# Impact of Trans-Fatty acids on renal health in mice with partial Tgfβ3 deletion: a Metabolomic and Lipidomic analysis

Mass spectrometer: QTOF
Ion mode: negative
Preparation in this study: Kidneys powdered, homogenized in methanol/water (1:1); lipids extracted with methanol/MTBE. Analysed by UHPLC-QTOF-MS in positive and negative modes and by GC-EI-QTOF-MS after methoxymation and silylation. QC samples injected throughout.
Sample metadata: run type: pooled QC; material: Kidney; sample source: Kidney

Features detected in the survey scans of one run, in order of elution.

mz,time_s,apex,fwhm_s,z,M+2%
241.058,900,1.7e3,234,-,-
1050.505,900,1.3e3,65,-,-
1009.540,900,1.2e3,44,-,-
734.501,900,9.9e2,39,-,-
999.530,900,8.9e2,35,-,-
981.521,901,2.3e3,33,-,-
856.549,901,1.7e3,10,-,-
1041.547,901,1.2e3,42,-,-
951.507,901,1.1e3,31,-,-
950.555,901,1.0e3,36,1,-
986.507,901,9.4e2,9,-,-
890.537,901,9.4e2,10,-,-
1013.529,902,2.5e3,32,1,-
790.581,902,2.4e3,7,-,-
1095.494,902,9.1e2,32,-,-
240.061,903,2.5e3,250,-,-
1035.523,903,1.0e3,30,-,-
890.546,903,9.5e2,19,-,-
973.557,904,2.7e3,37,1,-
985.470,904,2.4e3,27,-,-
934.528,904,1.7e3,33,1,-
967.539,904,1.7e3,28,1,-
709.524,904,1.3e3,27,-,-
1089.506,904,1.2e3,26,-,-
797.531,904,1.1e3,54,-,-
883.523,904,1.0e3,41,-,-
701.530,904,9.8e2,22,-,-
1018.496,904,9.4e2,37,-,-
1120.445,904,9.3e2,23,-,-
1021.522,905,3.3e3,22,1,31
1015.514,905,1.6e3,27,1,-
1008.536,905,1.5e3,86,-,-
176.950,905,9.3e2,36,-,-
1052.461,906,1.4e3,24,1,-
882.606,906,1.3e3,45,-,-
923.629,907,3.5e3,13,1,-
950.506,907,1.4e3,48,-,-
816.614,907,1.3e3,12,1,-
1002.517,907,1.2e3,38,-,-
808.583,908,1.6e3,21,-,-
796.532,908,1.6e3,51,-,-
1030.475,908,1.4e3,22,1,-
725.459,909,1.0e3,23,-,-
802.612,911,2.7e3,24,-,-
297.047,911,2.0e3,286,-,-
986.476,911,1.3e3,12,1,-
942.550,911,1.3e3,42,-,-
976.495,912,1.8e3,24,-,-
225.007,912,1.6e3,199,-,-
872.455,912,1.0e3,19,1,-
920.466,912,1.0e3,6,-,-
134.865,913,9.5e2,58,-,-
834.565,914,3.2e3,19,1,-
1140.760,914,2.2e3,12,1,-
977.512,914,1.3e3,15,1,-
917.451,915,2.7e3,19,-,-
834.524,915,2.0e3,12,-,-
709.466,915,1.5e3,13,-,-
970.480,915,1.3e3,17,-,-
692.479,915,1.0e3,11,-,-
1186.765,915,9.3e2,8,-,-
902.490,916,1.4e3,20,1,-
694.477,916,9.6e2,8,-,-
678.528,916,9.1e2,9,-,-
199.900,917,9.7e2,28,-,-
1004.687,917,9.2e2,13,-,-
144.992,917,9.0e2,24,-,-
1027.048,918,1.3e3,9,2,-
918.457,919,2.7e3,22,1,-
1004.044,919,2.3e3,14,2,-
821.558,919,1.3e3,90,-,-
984.466,919,9.9e2,19,-,-
929.558,919,9.8e2,18,-,-
148.900,919,9.6e2,5,-,-
1005.538,919,9.2e2,14,-,-
821.636,920,1.1e3,17,-,-
92.922,921,1.2e3,24,-,-
166.994,921,9.2e2,59,-,-
857.595,922,2.4e3,15,-,-
130.943,922,9.3e2,22,-,-
977.132,923,2.3e3,62,-,-
1150.746,923,1.1e3,13,1,-
895.465,923,9.3e2,25,1,-
819.622,924,9.7e2,10,-,-
962.450,924,8.9e2,31,-,-
884.503,925,3.4e3,16,-,-
674.512,925,2.8e3,12,1,-
952.500,925,1.4e3,24,-,-
928.564,925,1.3e3,23,-,-
979.129,925,1.2e3,70,-,-
926.512,926,3.4e3,13,1,-
1030.703,926,2.3e3,11,-,-
988.471,926,9.6e2,22,-,-
935.463,927,2.3e3,13,-,-
920.499,927,1.4e3,8,-,-
921.489,927,1.3e3,13,-,-
786.547,927,9.2e2,4,-,-
984.696,927,9.0e2,8,-,-
936.468,928,2.6e3,12,1,-
998.562,928,1.6e3,10,1,-
912.562,928,1.5e3,20,1,-
994.500,928,1.3e3,13,1,-
676.526,928,9.0e2,11,-,-
894.458,929,2.0e3,20,-,-
893.453,929,1.7e3,18,-,-
1031.706,929,1.3e3,11,1,-
755.566,929,1.2e3,9,-,-
890.466,929,1.2e3,14,1,-
842.588,929,9.1e2,22,-,-
924.530,929,9.0e2,10,-,-
735.540,930,2.6e3,21,-,-
1014.559,930,2.1e3,14,1,-
376.928,930,9.1e2,62,-,-
818.568,931,1.2e3,19,-,-
92.926,931,9.9e2,30,-,-
1037.559,931,9.0e2,11,-,-
888.469,932,1.5e3,19,1,-
882.510,933,1.1e3,19,-,-
1025.453,933,1.1e3,36,-,-
1014.058,933,1.0e3,11,1,-
919.481,933,9.2e2,28,-,-
880.519,934,2.3e3,20,-,-
887.464,934,1.6e3,9,-,-
1038.486,934,1.2e3,37,-,-
852.517,934,1.0e3,19,-,-
874.516,934,9.7e2,18,1,-
226.026,934,9.3e2,108,-,-
979.450,935,2.7e3,27,-,-
964.483,935,2.7e3,28,1,36
916.468,935,2.1e3,16,-,-
953.473,935,2.1e3,22,1,-
971.505,935,1.9e3,32,-,-
824.498,935,1.5e3,24,-,-
928.517,935,1.4e3,26,-,-
943.487,935,1.4e3,25,1,-
887.476,935,1.3e3,19,-,-
925.508,935,1.1e3,33,-,-
269.131,936,1.8e3,185,-,-
447.064,936,1.1e3,55,-,-
303.233,937,2.4e3,16,-,-
929.512,937,1.7e3,20,1,-
948.508,937,1.4e3,29,1,-
920.478,937,1.1e3,20,-,-
1170.772,937,9.7e2,11,-,-
1026.457,937,9.2e2,21,-,-
876.511,938,1.6e3,33,1,-
283.264,938,1.3e3,19,-,-
881.522,938,1.3e3,17,-,-
1534.087,938,1.1e3,12,1,48
850.503,938,1.1e3,16,-,-
825.499,938,9.0e2,18,-,-
864.512,939,3.1e3,23,1,-
980.455,940,3.3e3,28,1,-
914.534,940,2.4e3,28,1,33
1032.472,940,1.2e3,34,-,-
826.498,940,9.5e2,22,-,-
481.973,940,9.0e2,40,-,-
988.692,941,2.5e3,14,1,-
851.515,941,2.1e3,20,-,-
798.538,941,1.0e3,52,-,-
74.991,943,1.1e3,201,-,-
1047.437,943,9.9e2,43,-,-
166.042,944,9.4e2,22,-,-
970.500,945,3.5e3,34,-,-
1048.441,945,1.3e3,40,-,-
474.287,945,9.0e2,23,-,-
751.475,946,1.1e3,17,-,-
828.629,946,9.3e2,13,-,-
771.568,947,1.3e3,41,-,-
1032.537,947,1.1e3,34,-,-
761.578,948,3.1e3,13,-,-
762.569,948,2.1e3,20,-,-
902.597,948,1.6e3,23,1,-
806.426,948,1.3e3,22,1,-
294.182,948,1.1e3,78,-,-
816.595,948,9.7e2,28,-,-
856.512,949,2.1e3,39,1,-
827.629,949,1.8e3,66,-,-
1007.539,949,1.1e3,49,-,-
847.570,949,9.5e2,42,-,-
796.398,949,9.5e2,21,-,-
960.545,950,9.2e2,42,-,-
966.563,951,2.8e3,45,-,-
956.550,951,1.3e3,39,-,-
915.547,951,9.0e2,14,-,-
909.460,952,1.1e3,26,-,-
1014.708,953,3.7e3,15,1,23
1031.534,953,1.4e3,42,-,-
955.549,954,2.3e3,32,-,-
815.600,954,2.3e3,47,-,-
313.078,954,2.3e3,225,1,-
845.563,954,1.1e3,33,-,-
777.472,954,1.0e3,21,-,-
1000.522,954,9.5e2,46,1,-
226.026,954,9.4e2,30,-,-
976.519,955,9.0e2,35,1,88
955.453,956,2.4e3,42,-,-
967.560,956,1.6e3,63,-,-
941.473,956,1.0e3,39,-,-
990.564,957,3.0e3,39,1,-
